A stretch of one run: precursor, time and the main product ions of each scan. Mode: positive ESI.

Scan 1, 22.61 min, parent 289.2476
peaks <- data.frame(mz_values = c(287.182, 273.227, 272.196, 270.163, 269.190, 184.122, 147.110, 145.094, 128.092, 122.067, 120.074, 119.080, 118.061, 115.066, 108.084, 107.076, 106.058, 105.071, 104.064, 97.061, 95.077, 49.074),
  intensity_values = c(27, 19, 100, 56, 24, 29, 22, 18, 24, 35, 44, 22, 38, 24, 32, 55, 16, 62, 21, 22, 20, 18))

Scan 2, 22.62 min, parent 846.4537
peaks <- data.frame(mz_values = c(816.375, 813.426, 716.235, 575.429, 537.053, 525.319, 524.228, 523.456, 498.329, 491.284, 475.113, 459.201, 435.238, 398.110, 377.148, 348.191, 347.133, 328.675, 311.259, 300.243, 299.260, 277.066),
  intensity_values = c(20, 19, 18, 20, 18, 19, 19, 40, 21, 19, 22, 18, 35, 28, 18, 19, 22, 21, 20, 25, 100, 20))

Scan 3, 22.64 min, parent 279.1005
peaks <- data.frame(mz_values = c(279.099, 262.176, 261.133, 252.073, 251.093, 195.078, 178.089, 169.064, 167.097, 166.077, 165.098, 152.071, 142.064, 133.100, 126.055, 120.034, 115.052, 105.035, 99.040, 95.076, 91.053, 89.026),
  intensity_values = c(63, 31, 28, 28, 41, 25, 44, 30, 33, 39, 25, 59, 58, 25, 23, 26, 83, 100, 24, 27, 28, 23))

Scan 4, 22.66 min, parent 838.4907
peaks <- data.frame(mz_values = c(838.495, 821.474, 751.476, 678.362, 647.369, 596.364, 581.340, 480.261, 473.091, 472.097, 433.066, 432.072, 431.074, 377.125, 353.145, 347.122, 342.148, 341.138, 314.228, 279.038, 122.062, 99.075),
  intensity_values = c(30, 7, 4, 4, 4, 4, 3, 5, 5, 16, 6, 23, 100, 4, 3, 4, 3, 3, 3, 3, 3, 4))

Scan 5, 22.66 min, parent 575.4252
peaks <- data.frame(mz_values = c(575.428, 573.413, 556.386, 529.305, 519.229, 515.321, 484.395, 460.201, 401.250, 369.725, 355.218, 348.184, 347.299, 347.121, 314.178, 308.106, 289.152, 272.201, 268.123, 261.160, 130.040, 118.116),
  intensity_values = c(100, 38, 3, 2, 3, 2, 3, 2, 3, 3, 8, 4, 2, 12, 2, 3, 3, 2, 2, 2, 5, 3))

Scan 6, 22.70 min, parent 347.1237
peaks <- data.frame(mz_values = c(345.237, 339.670, 328.093, 311.203, 305.188, 293.293, 289.156, 269.135, 267.200, 255.102, 252.076, 250.100, 249.111, 168.100, 134.090, 130.065, 117.060, 116.054, 109.049, 103.046, 96.083, 95.081),
  intensity_values = c(100, 46, 58, 44, 68, 43, 50, 51, 43, 48, 61, 63, 54, 45, 52, 62, 61, 64, 40, 65, 49, 46))

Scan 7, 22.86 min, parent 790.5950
peaks <- data.frame(mz_values = c(773.739, 773.552, 700.483, 674.270, 657.359, 606.229, 604.547, 603.537, 583.110, 517.667, 502.315, 496.347, 495.316, 464.185, 424.119, 406.198, 385.206, 368.071, 365.150, 363.031, 343.186, 293.128),
  intensity_values = c(16, 20, 13, 14, 14, 14, 18, 100, 18, 13, 12, 15, 13, 13, 12, 14, 13, 13, 20, 14, 13, 13))

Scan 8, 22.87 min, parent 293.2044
peaks <- data.frame(mz_values = c(293.206, 291.141, 277.176, 276.742, 275.144, 259.100, 257.112, 256.169, 179.154, 169.105, 153.151, 153.075, 152.985, 137.140, 136.118, 129.063, 117.977, 117.049, 115.953, 107.063, 105.063, 93.070),
  intensity_values = c(100, 33, 16, 11, 28, 10, 41, 14, 11, 15, 7, 13, 11, 28, 26, 24, 28, 20, 10, 39, 29, 20))

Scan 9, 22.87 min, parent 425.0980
peaks <- data.frame(mz_values = c(423.310, 405.211, 380.090, 379.105, 378.156, 373.281, 355.263, 353.242, 342.201, 327.760, 324.322, 316.183, 308.203, 300.123, 290.054, 256.213, 171.099, 147.051, 130.158, 123.078, 117.075, 107.958),
  intensity_values = c(83, 41, 49, 100, 41, 70, 48, 43, 38, 39, 36, 33, 42, 34, 34, 35, 39, 37, 32, 56, 41, 45))

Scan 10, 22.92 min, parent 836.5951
peaks <- data.frame(mz_values = c(836.601, 823.503, 820.579, 819.529, 611.428, 603.372, 583.254, 497.309, 481.940, 449.343, 431.074, 429.182, 426.296, 411.327, 399.215, 387.895, 371.143, 334.136, 319.205, 310.177, 280.178, 130.061),
  intensity_values = c(100, 32, 40, 36, 92, 26, 36, 31, 24, 42, 53, 24, 29, 38, 27, 28, 25, 26, 24, 24, 24, 27))

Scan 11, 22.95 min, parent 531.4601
peaks <- data.frame(mz_values = c(318.250, 278.227, 277.224),
  intensity_values = c(10, 15, 100))

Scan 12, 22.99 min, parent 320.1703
peaks <- data.frame(mz_values = c(320.169, 318.244, 304.156, 303.165, 302.160, 285.176, 279.230, 278.218, 277.223, 262.135, 246.097, 173.140, 172.117, 149.001, 118.049, 117.055, 116.052),
  intensity_values = c(63, 6, 8, 25, 100, 3, 4, 14, 75, 2, 8, 3, 17, 2, 4, 5, 91))

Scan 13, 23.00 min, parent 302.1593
peaks <- data.frame(mz_values = c(300.201, 289.139, 288.209, 285.144, 283.197, 275.137, 272.151, 271.150, 270.047, 267.179, 266.193, 265.204, 263.727, 261.023, 257.220, 256.266, 130.155, 123.115, 121.061, 113.051, 105.072, 95.066),
  intensity_values = c(99, 51, 31, 52, 65, 49, 36, 40, 36, 32, 35, 55, 27, 56, 35, 65, 33, 63, 40, 48, 100, 71))

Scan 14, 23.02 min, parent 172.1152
peaks <- data.frame(mz_values = c(130.150, 113.029, 106.064, 105.089, 102.042, 101.042, 89.021, 53.931),
  intensity_values = c(80, 70, 91, 100, 76, 31, 9, 33))

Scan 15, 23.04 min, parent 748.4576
peaks <- data.frame(mz_values = c(733.450, 732.446, 731.432, 730.433, 606.386, 605.387, 589.362, 588.362, 457.348, 456.341, 450.200, 394.159, 356.299, 355.294, 339.268, 338.269, 320.260, 310.284, 309.291, 294.248, 293.116, 122.057),
  intensity_values = c(9, 35, 100, 50, 20, 62, 16, 32, 18, 70, 7, 34, 19, 80, 7, 28, 10, 10, 17, 9, 7, 44))

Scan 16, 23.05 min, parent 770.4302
peaks <- data.frame(mz_values = c(770.428, 726.438, 682.419, 534.220, 490.189, 489.186, 488.209, 473.199, 445.175, 444.180, 434.161, 433.162, 429.186, 416.162, 415.162, 398.138, 390.133, 389.140, 388.148, 372.119, 361.147, 287.100),
  intensity_values = c(100, 5, 3, 2, 2, 5, 12, 3, 2, 5, 5, 13, 2, 2, 5, 3, 2, 8, 3, 5, 3, 2))

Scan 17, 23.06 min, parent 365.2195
peaks <- data.frame(mz_values = c(363.254, 357.224, 346.155, 340.720, 332.222, 328.157, 325.166, 321.191, 320.221, 316.172, 310.210, 309.197, 293.123, 284.103, 283.014, 172.968, 135.056, 133.096, 129.070, 110.066, 109.097, 105.069),
  intensity_values = c(27, 10, 11, 11, 10, 11, 24, 13, 9, 9, 33, 100, 9, 14, 10, 10, 11, 10, 18, 11, 15, 9))

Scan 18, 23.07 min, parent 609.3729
peaks <- data.frame(mz_values = c(609.367, 606.357, 606.172, 552.314, 538.280, 399.190, 397.237, 353.149, 337.227, 325.131, 313.114, 312.045, 310.173, 309.200, 293.205, 289.142, 275.724, 269.207, 130.160, 111.050, 105.069, 103.050),
  intensity_values = c(12, 10, 9, 9, 10, 9, 11, 9, 10, 24, 10, 9, 11, 12, 11, 10, 8, 10, 11, 10, 100, 9))

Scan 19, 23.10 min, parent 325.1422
peaks <- data.frame(mz_values = c(310.191, 309.164, 308.223, 292.087, 288.120, 284.199, 283.155, 282.220, 267.165, 262.156, 233.065, 168.095, 166.072, 165.075, 152.063, 129.070, 117.066, 115.029, 111.085, 107.084, 105.037, 103.050),
  intensity_values = c(30, 16, 40, 14, 15, 15, 23, 15, 24, 18, 21, 20, 15, 18, 46, 24, 33, 100, 17, 13, 77, 16))

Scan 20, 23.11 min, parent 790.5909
peaks <- data.frame(mz_values = c(790.588, 784.003, 775.555, 774.551, 773.556, 748.379, 604.542, 603.547, 543.277, 541.378, 493.301, 477.246, 426.320, 413.174, 409.311, 407.319, 400.280, 399.260, 391.120, 372.102, 350.265, 349.253),
  intensity_values = c(100, 8, 11, 16, 17, 8, 15, 34, 5, 5, 5, 8, 4, 6, 6, 5, 4, 19, 4, 5, 4, 12))

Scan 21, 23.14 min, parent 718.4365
peaks <- data.frame(mz_values = c(718.439, 701.430, 700.427, 607.385, 606.391, 605.392, 590.379, 589.367, 588.365, 560.360, 457.342, 456.340, 436.232, 365.161, 364.150, 356.299, 355.293, 339.265, 338.265, 309.290, 294.237, 122.058),
  intensity_values = c(26, 22, 39, 7, 46, 100, 7, 24, 57, 7, 14, 56, 6, 6, 24, 24, 57, 8, 34, 8, 4, 28))

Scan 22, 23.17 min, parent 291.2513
peaks <- data.frame(mz_values = c(289.240, 284.107, 275.148, 274.184, 273.032, 272.187, 258.123, 186.131, 139.111, 133.065, 121.095, 116.961, 116.055, 109.103, 107.076, 105.066, 103.058),
  intensity_values = c(20, 21, 13, 20, 10, 35, 11, 25, 21, 29, 16, 21, 35, 18, 100, 7, 24))

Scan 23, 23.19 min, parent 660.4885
peaks <- data.frame(mz_values = c(660.486, 658.547, 658.417, 645.460, 644.454, 643.464, 629.419, 625.441, 607.408, 599.434, 503.315, 485.295, 415.267, 353.212, 341.199, 323.217, 317.257, 316.141, 310.181, 299.114, 273.222, 270.033),
  intensity_values = c(100, 4, 5, 6, 24, 41, 4, 3, 3, 5, 5, 5, 5, 5, 4, 3, 3, 4, 3, 3, 3, 3))

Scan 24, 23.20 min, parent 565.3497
peaks <- data.frame(mz_values = c(563.337, 533.337, 532.344, 520.250, 463.263, 463.168, 431.316, 428.086, 427.090, 396.323, 374.170, 373.203, 360.210, 327.087, 293.200, 284.141, 265.118, 149.096, 147.086, 106.065, 105.069, 103.051),
  intensity_values = c(23, 13, 9, 10, 9, 9, 12, 18, 9, 17, 9, 14, 9, 11, 9, 9, 9, 11, 9, 28, 100, 38))

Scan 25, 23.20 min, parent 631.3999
peaks <- data.frame(mz_values = c(628.341, 582.335, 545.353, 517.268, 503.402, 495.271, 475.341, 454.358, 426.244, 415.262, 374.216, 373.213, 339.209, 335.244, 323.160, 308.193, 294.701, 289.166, 287.169, 131.078, 106.068, 105.069),
  intensity_values = c(4, 3, 4, 4, 4, 3, 6, 5, 4, 5, 5, 9, 5, 3, 5, 3, 4, 4, 4, 5, 10, 100))

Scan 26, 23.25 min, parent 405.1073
peaks <- data.frame(mz_values = c(405.108, 403.284, 386.244, 362.163, 361.227, 361.118, 360.242, 360.107, 359.116, 358.112, 357.188, 349.123, 331.139, 327.270, 292.200, 270.059, 266.177, 149.030, 130.042, 129.044, 110.021, 103.052),
  intensity_values = c(100, 4, 2, 3, 2, 3, 2, 5, 36, 5, 3, 2, 3, 3, 3, 5, 2, 2, 6, 8, 2, 2))

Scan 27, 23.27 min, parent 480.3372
peaks <- data.frame(mz_values = c(480.339, 478.280, 464.307, 461.271, 448.281, 447.265, 389.269, 372.172, 337.260, 311.136, 310.184, 275.171, 273.131, 175.104, 174.143, 160.042, 134.099, 133.066, 132.081, 106.072, 98.979, 91.051),
  intensity_values = c(72, 100, 18, 21, 36, 34, 28, 27, 19, 21, 21, 18, 18, 22, 55, 19, 52, 20, 24, 31, 19, 37))

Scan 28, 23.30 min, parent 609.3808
peaks <- data.frame(mz_values = c(609.380, 607.433, 591.358, 590.352, 555.302, 549.851, 428.289, 399.189, 383.279, 373.216, 355.202, 353.231, 341.201, 339.211, 335.207, 269.156, 147.075, 133.074, 121.068, 106.071, 105.068, 103.050),
  intensity_values = c(4, 8, 4, 3, 3, 3, 3, 3, 3, 3, 4, 3, 3, 6, 4, 4, 3, 4, 2, 16, 100, 12))

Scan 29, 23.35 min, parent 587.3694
peaks <- data.frame(mz_values = c(489.289, 373.206, 331.173, 328.189, 313.189, 270.152, 269.149, 133.078, 121.055, 119.066, 106.073, 105.068, 103.053),
  intensity_values = c(2, 7, 3, 3, 3, 3, 3, 3, 2, 3, 10, 100, 4))

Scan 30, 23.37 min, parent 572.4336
peaks <- data.frame(mz_values = c(572.432, 570.442, 556.410, 556.148, 555.406, 511.392, 415.259, 410.173, 397.239, 387.189, 372.157, 371.197, 356.211, 355.212, 340.191, 339.185, 309.200, 303.168, 299.245, 273.234, 133.085, 105.065),
  intensity_values = c(58, 6, 25, 3, 100, 3, 23, 4, 4, 21, 6, 4, 6, 35, 4, 4, 6, 3, 3, 8, 14, 4))

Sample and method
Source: Bacteria (unidentified marine isolate)
Mass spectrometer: micrOTOF-Q II
Study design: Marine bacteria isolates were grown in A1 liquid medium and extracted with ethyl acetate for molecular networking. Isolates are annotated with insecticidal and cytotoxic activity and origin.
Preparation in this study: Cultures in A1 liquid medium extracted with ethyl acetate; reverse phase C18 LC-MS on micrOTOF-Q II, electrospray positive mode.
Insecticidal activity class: C
Extract: ethyl acetate
Medium: A1 liquid medium
Material: bacterial culture extract
Method: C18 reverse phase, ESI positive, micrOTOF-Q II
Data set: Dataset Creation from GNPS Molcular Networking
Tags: Marine, Bacteria
